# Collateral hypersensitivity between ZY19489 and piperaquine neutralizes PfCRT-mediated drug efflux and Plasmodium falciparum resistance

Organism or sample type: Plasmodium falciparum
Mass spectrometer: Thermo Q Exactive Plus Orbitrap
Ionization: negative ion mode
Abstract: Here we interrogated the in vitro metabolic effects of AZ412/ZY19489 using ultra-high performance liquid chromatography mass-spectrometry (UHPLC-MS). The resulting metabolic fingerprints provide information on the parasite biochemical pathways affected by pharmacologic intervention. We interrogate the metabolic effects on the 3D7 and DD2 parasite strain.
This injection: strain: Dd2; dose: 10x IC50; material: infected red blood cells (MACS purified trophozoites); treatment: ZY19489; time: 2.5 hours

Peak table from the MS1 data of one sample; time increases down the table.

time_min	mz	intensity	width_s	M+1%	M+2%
1.17	418.974	2.5e5	11	14	-
1.17	455.014	1.8e5	21	-	-
1.17	336.971	1.6e5	12	-	-
1.17	333.055	1.3e5	18	-	-
1.17	415.058	8.6e4	17	-	-
1.17	634.994	7.4e4	18	-	-
1.18	127.997	1.7e5	12	-	-
1.18	225.024	1.1e5	18	-	-
1.19	250.166	1.4e5	4	-	-
1.19	348.065	1.0e5	4	-	-
1.20	102.056	2.7e5	5	-	-
1.20	184.059	2.4e5	5	-	-
1.20	236.065	1.6e5	5	-	-
1.20	263.097	1.3e5	5	-	-
1.20	266.062	9.5e4	5	-	-
1.20	337.111	9.1e4	5	-	-
1.21	154.062	2.9e5	5	-	-
1.21	173.104	2.7e5	5	-	-
1.21	255.108	1.4e5	5	-	-
1.23	217.003	1.5e5	5	-	-
1.23	299.006	6.7e4	4	-	-
1.25	156.028	2.2e5	4	-	-
1.26	213.049	3.9e5	4	-	-
1.26	186.038	3.4e5	4	-	-
1.26	295.052	1.1e5	4	-	-
1.26	268.041	7.3e4	4	-	-
1.27	309.068	1.4e5	4	-	-
1.27	170.043	1.1e5	4	-	-
1.28	227.065	5.9e5	4	7	-
1.28	104.035	3.1e5	4	-	-
1.28	88.040	9.2e4	7	-	-
1.28	272.086	9.0e4	3	-	-
1.28	305.079	8.9e4	7	-	-
1.28	299.097	8.3e4	3	-	-
1.28	113.036	7.8e4	5	-	-
1.28	200.054	7.2e4	5	-	-
1.29	284.099	3.3e5	3	-	-
1.29	401.098	1.9e5	4	14	-
1.29	311.110	1.8e5	4	-	-
1.29	391.127	1.2e5	4	-	-
1.29	364.116	1.0e5	4	-	-
1.29	313.113	8.3e4	3	-	-
1.29	286.114	8.2e4	2	-	-
1.29	268.104	6.7e4	4	-	-
1.30	325.125	6.3e5	4	12	-
1.30	405.143	4.0e5	4	14	-
1.30	118.051	3.3e5	5	-	-
1.30	298.114	1.8e5	4	-	-
1.30	335.069	1.3e5	10	11	-
1.30	327.141	1.1e5	4	-	-
1.30	369.145	1.0e5	4	-	-
1.31	383.161	5.1e5	5	13	5
1.31	130.051	2.5e5	6	-	-
1.31	579.175	7.2e4	6	-	-
1.32	513.146	1.6e5	7	-	-
1.32	321.080	1.2e5	7	-	-
1.32	757.253	9.1e4	5	30	-
1.32	310.115	7.8e4	5	-	-
1.33	248.187	1.8e5	283	-	-
1.34	89.024	5.9e5	21	-	-
1.35	241.093	1.9e5	7	11	-
1.35	225.062	1.4e5	8	-	-
1.35	359.120	9.4e4	5	-	-
1.36	113.024	3.7e5	8	-	-
1.36	713.290	3.2e5	6	-	-
1.36	143.035	3.1e5	8	8	-
1.36	119.035	3.0e5	8	6	-
1.36	238.089	2.6e5	9	-	-
1.36	735.271	2.3e5	7	31	12
1.36	131.035	1.4e5	11	-	-
1.36	149.045	7.7e4	10	-	-
1.37	101.024	3.8e5	14	-	-
1.37	238.091	2.6e5	9	-	-
1.39	237.066	1.3e5	4	-	-
1.39	714.293	7.8e4	6	-	-
1.40	237.118	1.8e5	4	-	-
1.40	478.190	6.9e4	7	-	-
1.41	237.117	1.5e5	4	-	-
1.41	237.130	8.7e4	9	-	-
1.43	658.257	2.1e5	4	27	-
1.43	340.198	1.2e5	279	-	-
1.45	378.111	5.3e5	5	11	4
1.45	221.067	2.2e5	21	-	-
1.45	422.144	1.1e5	6	-	-
1.46	320.075	2.3e5	6	-	-
1.46	561.177	1.5e5	6	18	-
1.46	603.224	1.0e5	5	22	-
1.47	114.056	5.9e5	10	7	-
1.48	281.031	3.1e5	6	-	-
1.48	228.064	3.0e5	11	8	-
1.48	425.146	2.7e5	6	12	-
1.48	506.144	1.2e5	5	30	-
1.49	464.097	9.9e4	6	-	-
1.53	222.015	2.2e5	9	-	-
1.64	308.208	5.7e5	346	15	-
1.64	163.061	4.9e5	6	6	-
1.64	223.082	4.0e5	5	9	-
1.64	195.087	3.5e5	4	7	-
1.64	209.067	8.5e4	4	-	-
1.66	280.140	7.8e4	4	-	-
1.68	198.075	2.6e5	4	7	-
1.68	299.138	8.9e4	4	-	-
1.68	184.059	8.1e4	5	-	-
1.69	127.001	1.0e5	61	-	-
1.78	211.001	9.9e4	7	-	-
1.78	128.072	7.9e4	7	-	-
1.87	165.077	8.2e4	6	-	-
1.87	225.098	6.8e4	6	-	-
1.96	168.067	1.5e5	11	-	-
1.97	217.003	4.0e5	117	-	-
2.07	230.047	1.0e5	6	-	-
2.20	300.127	8.3e4	80	-	-
2.36	132.012	1.1e5	4	-	-
2.48	387.118	1.1e5	30	15	-
2.61	212.091	2.2e5	8	10	-
2.61	283.164	1.1e5	6	-	-
2.62	198.075	8.2e4	8	-	-
2.62	288.077	6.9e4	8	-	-
2.81	198.075	8.2e4	9	-	-
2.81	226.075	6.6e4	7	-	-
2.82	212.091	2.2e5	8	9	-
2.83	283.164	1.3e5	6	12	-
2.96	262.070	1.0e5	8	-	-
3.13	217.034	8.2e4	7	-	-
3.22	189.052	1.0e5	8	-	-
3.29	155.002	7.3e4	116	-	-
3.44	202.987	9.8e4	41	-	-
3.55	228.049	1.4e5	22	-	-
3.58	146.058	1.4e5	3	-	-
3.58	159.939	1.1e5	21	-	-
3.59	146.042	1.7e5	8	-	-
3.59	146.041	7.5e4	11	-	-
3.59	146.035	7.5e4	2	-	-
3.60	373.209	1.6e5	8	19	-
3.62	245.971	1.7e5	10	-	-
3.62	200.093	1.3e5	12	-	-
3.62	183.971	1.0e5	11	-	-
3.63	102.056	5.2e5	12	5	-
3.63	160.935	4.4e5	20	-	-
3.63	293.099	4.0e5	8	13	-
3.63	331.046	1.3e5	14	-	-
3.64	478.099	7.2e4	12	-	-
3.67	146.027	9.4e4	7	-	-
3.69	146.033	1.0e5	9	-	-
3.69	204.942	6.6e4	19	-	-
3.73	146.058	8.4e4	5	-	-
3.77	244.014	8.6e4	13	-	-
3.78	168.028	9.0e4	24	-	-
3.91	135.045	4.8e5	146	-	-
3.91	202.987	9.2e4	17	-	-
4.01	229.083	2.6e5	10	10	-
4.08	243.099	1.2e5	10	12	-
4.14	137.041	5.8e5	10	-	-
4.14	114.020	1.0e5	28	-	-
4.14	186.077	9.3e4	10	-	-
4.15	287.050	3.9e5	10	10	-
4.15	115.004	9.7e4	11	-	-
4.16	88.040	1.2e5	12	-	-
4.18	229.998	7.2e4	17	-	-
4.23	214.033	1.4e5	17	-	-
4.30	171.041	7.9e4	10	-	-
4.44	246.073	7.7e4	11	-	-
5.13	333.059	8.1e4	8	-	-
5.31	241.012	5.5e5	9	6	-
5.51	179.056	1.3e5	7	-	-
5.60	425.081	5.0e5	6	12	8
5.63	135.030	1.6e5	6	-	-
6.48	246.075	1.3e5	8	-	-
6.51	135.045	4.7e5	131	-	-
6.61	232.975	8.9e4	97	-	-
6.71	547.121	2.3e5	10	15	-
6.71	267.074	1.5e5	5	11	-
6.97	202.987	1.1e5	175	-	-
7.04	247.094	3.2e5	11	10	-
7.07	467.035	1.7e5	7	11	-
7.07	176.056	6.7e4	11	-	-
7.13	155.002	1.5e5	65	-	-
7.13	105.017	1.0e5	27	-	-
7.13	304.115	8.1e4	8	11	-
7.13	127.001	7.4e4	44	-	-
7.14	217.003	6.2e5	63	-	-
7.14	249.978	1.6e5	157	-	-
7.15	291.989	8.1e4	46	-	-
7.16	211.001	1.4e5	9	-	-
7.18	383.115	1.9e5	5	16	-
7.19	264.160	1.4e5	5	18	-
7.20	302.116	9.5e4	4	-	-
7.20	481.091	8.6e4	3	-	-
7.21	160.935	4.2e5	29	-	-
7.21	178.973	4.0e5	6	-	-
7.21	216.928	3.9e5	5	-	-
7.21	174.947	2.3e5	10	-	-
7.21	153.015	2.2e5	5	-	-
7.21	152.019	1.6e5	5	-	-
7.21	254.959	1.4e5	6	-	-
7.21	159.939	1.1e5	15	-	-
7.22	314.906	3.5e5	8	-	-
7.22	269.923	6.5e4	5	-	-
7.24	89.024	3.7e5	74	-	-
7.24	197.895	1.1e5	7	-	-
7.25	412.882	4.6e5	17	-	-
7.26	116.929	6.3e5	6	-	-
7.26	510.859	2.5e5	15	-	-
7.28	608.836	1.4e5	14	-	-
7.28	194.917	9.5e4	4	-	-
7.29	496.863	5.0e5	13	-	-
7.29	398.886	3.5e5	13	-	-
7.29	141.092	3.4e5	3	-	-
7.29	163.061	3.0e5	2	-	-
7.29	158.925	2.6e5	3	-	-
7.29	220.943	1.5e5	15	-	-
7.29	176.932	1.3e5	5	-	-
7.29	495.867	1.2e5	13	-	-
7.29	194.939	1.0e5	8	-	-
7.29	194.955	8.1e4	5	-	-
7.30	300.909	7.7e4	14	-	-
7.31	194.951	5.0e5	9	9	-
7.31	194.950	4.6e5	8	10	-
7.31	292.932	2.2e5	9	-	-
7.31	195.951	2.1e5	10	-	-
7.31	292.930	2.0e5	3	-	-
7.31	194.975	1.5e5	9	-	-
7.31	176.940	1.3e5	10	-	-
7.31	594.840	6.7e4	12	-	-
7.31	639.766	6.5e4	11	-	-
7.31	292.975	6.5e4	8	-	-
7.32	194.940	2.0e5	6	-	-
7.32	293.927	1.5e5	9	-	-
7.32	176.932	1.3e5	9	-	-
7.32	397.890	1.1e5	12	-	-
7.33	156.991	1.4e5	9	-	-
7.33	782.809	1.0e5	8	-	-
7.34	684.832	5.5e5	9	-	-
7.34	158.925	2.7e5	6	-	-
7.34	757.921	1.9e5	8	-	-
7.35	139.980	2.4e5	16	-	-
7.35	122.966	1.3e5	17	-	-
7.35	132.946	9.1e4	11	-	-
7.35	117.929	8.4e4	17	-	-
7.35	706.814	8.1e4	13	-	-
7.35	202.932	7.2e4	12	-	-
7.36	159.965	7.3e4	15	-	-
7.37	292.932	2.5e5	4	-	-
7.37	292.916	1.8e5	3	-	-
7.37	194.913	7.5e4	6	-	-
7.37	194.980	6.6e4	7	-	-
7.38	194.966	2.6e5	2	-	-
7.38	194.927	2.4e5	6	-	-
7.38	292.888	1.0e5	5	-	-
7.38	624.801	8.0e4	14	-	-
7.38	292.962	7.8e4	4	-	-
7.38	119.035	7.0e4	17	-	-
7.42	270.075	1.2e5	4	-	-
7.42	210.072	6.5e4	4	-	-
7.43	208.075	1.3e5	4	-	-
7.43	261.028	8.3e4	7	-	-
7.44	254.959	8.4e4	6	-	-
7.45	216.928	3.5e5	12	-	-
7.45	100.934	2.8e5	18	-	-
7.45	130.944	2.2e5	17	-	-
7.45	217.003	1.8e5	5	-	-
7.45	193.035	1.7e5	10	-	-
7.45	110.976	1.7e5	4	-	-
7.45	218.103	1.1e5	11	-	-
7.45	140.986	9.1e4	6	-	-
7.45	115.921	8.4e4	9	-	-
7.45	204.124	7.2e4	10	-	-
7.46	178.973	3.4e5	11	-	-
7.46	208.953	1.5e5	4	-	-
7.46	238.107	7.5e4	4	-	-
7.46	304.230	6.9e4	7	-	-
7.47	150.056	6.7e4	13	-	-
7.48	109.009	2.9e5	9	-	-
7.48	190.971	2.5e5	5	-	-
7.48	158.119	2.4e5	21	9	-
7.48	142.972	2.3e5	8	-	-
7.48	144.968	2.1e5	5	-	-
7.48	310.203	2.0e5	4	18	-
7.48	188.975	1.9e5	6	-	-
7.48	189.974	1.3e5	5	-	-
7.48	172.134	1.3e5	6	-	-
7.48	187.979	9.7e4	5	23	-
7.48	170.964	9.6e4	4	-	-
7.48	168.969	7.5e4	9	-	-
7.48	177.021	7.1e4	11	-	-
7.50	175.042	5.3e5	8	4	-
7.50	141.056	2.9e5	26	10	-
7.50	121.011	2.5e5	10	-	-
7.50	135.027	1.8e5	9	-	-
7.50	454.976	1.6e5	6	-	-
7.50	129.015	1.6e5	9	-	-
7.50	107.013	1.4e5	8	-	-
7.50	108.012	1.4e5	9	-	-
7.50	219.087	1.3e5	15	-	-
7.50	159.011	1.2e5	10	-	-
7.50	174.046	1.2e5	8	-	-
7.50	531.126	9.6e4	6	-	-
7.50	128.018	7.6e4	9	-	-
7.50	189.058	7.2e4	8	-	-
7.51	105.019	2.5e5	28	-	-
7.51	101.005	2.2e5	10	-	-
7.51	175.098	1.6e5	16	-	-
7.51	173.026	1.4e5	5	-	-
7.51	205.052	1.0e5	8	-	-
7.51	151.020	9.7e4	9	-	-
7.51	345.276	8.3e4	8	-	-
7.51	161.026	7.4e4	8	-	-
7.51	203.037	6.6e4	9	-	-
7.52	150.023	7.2e4	8	-	-
7.53	228.197	8.0e4	10	-	-
7.53	235.119	6.8e4	17	-	-
7.53	119.016	6.7e4	8	-	-
7.56	304.115	8.1e4	5	-	-
7.56	125.023	7.6e4	8	-	-
7.57	155.011	4.3e5	10	-	-
7.57	176.037	3.6e5	9	-	-
7.57	154.015	3.3e5	10	-	-
7.57	173.026	1.4e5	4	-	-
7.57	155.002	9.2e4	16	-	-
7.57	127.001	9.0e4	7	-	-
7.57	173.022	8.7e4	9	-	-
7.57	167.031	8.4e4	10	-	-
7.57	190.053	8.3e4	8	-	-
7.57	198.022	7.8e4	8	-	-
7.57	199.018	7.5e4	8	-	-
7.57	174.021	7.5e4	10	-	-
7.57	272.223	6.6e4	13	-	-
7.57	146.027	6.5e4	9	-	-
7.58	151.023	1.6e5	11	-	-
7.58	175.017	9.6e4	10	-	-
7.58	156.011	8.0e4	8	-	-
7.58	133.009	7.4e4	11	-	-
7.60	111.004	2.3e5	10	-	-
7.60	208.075	1.3e5	17	-	-
7.60	157.007	1.2e5	8	-	-
7.60	110.008	1.0e5	10	-	-
7.61	137.023	1.6e5	4	-	-
7.61	85.008	1.4e5	10	-	-
7.61	131.010	1.3e5	10	-	-
7.61	123.007	1.3e5	11	-	-
7.61	326.065	1.2e5	4	-	-
7.61	116.973	7.7e4	5	-	-
7.61	130.014	6.6e4	5	-	-
7.62	154.928	3.0e5	13	-	-
7.62	429.058	2.2e5	6	11	-
7.62	272.089	2.1e5	4	-	-
7.63	177.040	6.2e5	6	9	-
7.63	136.892	3.5e5	7	-	-
7.63	135.895	1.1e5	8	-	-
7.63	216.093	1.1e5	28	-	-
7.63	156.925	1.0e5	12	-	-
7.66	134.943	5.0e5	12	-	-
7.68	387.010	1.5e5	6	-	-
7.70	116.035	8.2e4	30	-	-
7.71	229.012	2.9e5	7	5	-
7.71	422.224	6.9e4	14	-	-
7.72	201.101	2.2e5	14	-	-
7.74	362.167	1.7e5	14	12	-
7.74	290.088	1.0e5	8	12	-
7.75	253.101	2.7e5	14	-	-
7.75	92.928	2.2e5	28	-	-
7.75	272.155	1.9e5	17	-	-
7.75	94.925	1.5e5	30	-	-
7.75	420.227	1.4e5	15	-	-
7.75	418.230	1.1e5	15	20	-
7.75	257.095	9.3e4	14	-	-
7.76	255.098	2.7e5	14	-	-
7.76	257.164	1.8e5	9	-	-
7.77	364.164	2.2e5	14	-	-
7.77	264.137	1.5e5	11	16	-
7.77	194.095	6.9e4	11	-	-
7.78	209.059	9.6e4	16	-	-
7.79	199.038	1.0e5	9	-	-
7.79	144.870	8.8e4	8	-	-
7.79	262.122	6.5e4	10	-	-
7.80	117.019	1.6e5	8	-	-
7.80	366.161	1.1e5	14	-	-
7.80	146.867	9.3e4	9	-	-
7.81	274.153	1.2e5	17	13	-
7.81	131.035	6.4e4	83	-	-
7.82	144.035	4.7e5	14	5	63
7.82	144.067	1.9e5	49	5	-
7.84	233.078	1.1e5	5	-	-
7.84	145.051	6.8e4	113	-	-
7.86	203.067	1.0e5	5	-	-
7.86	193.816	8.7e4	17	-	-
7.86	126.998	7.6e4	5	-	-
7.87	119.035	3.8e5	25	-	-
7.87	130.087	3.0e5	58	8	-
7.87	125.001	1.7e5	6	-	-
7.87	201.802	1.7e5	17	-	-
7.87	318.226	9.9e4	4	-	-
7.87	194.987	7.9e4	4	-	-
7.87	178.038	3.8e5	5	-	-
7.87	179.056	2.8e5	4	-	-
7.87	149.043	2.7e5	4	-	-
7.87	180.033	2.7e5	5	-	-
7.87	161.023	1.9e5	5	-	-
7.87	233.045	1.6e5	4	-	-
7.87	332.241	1.6e5	4	17	-
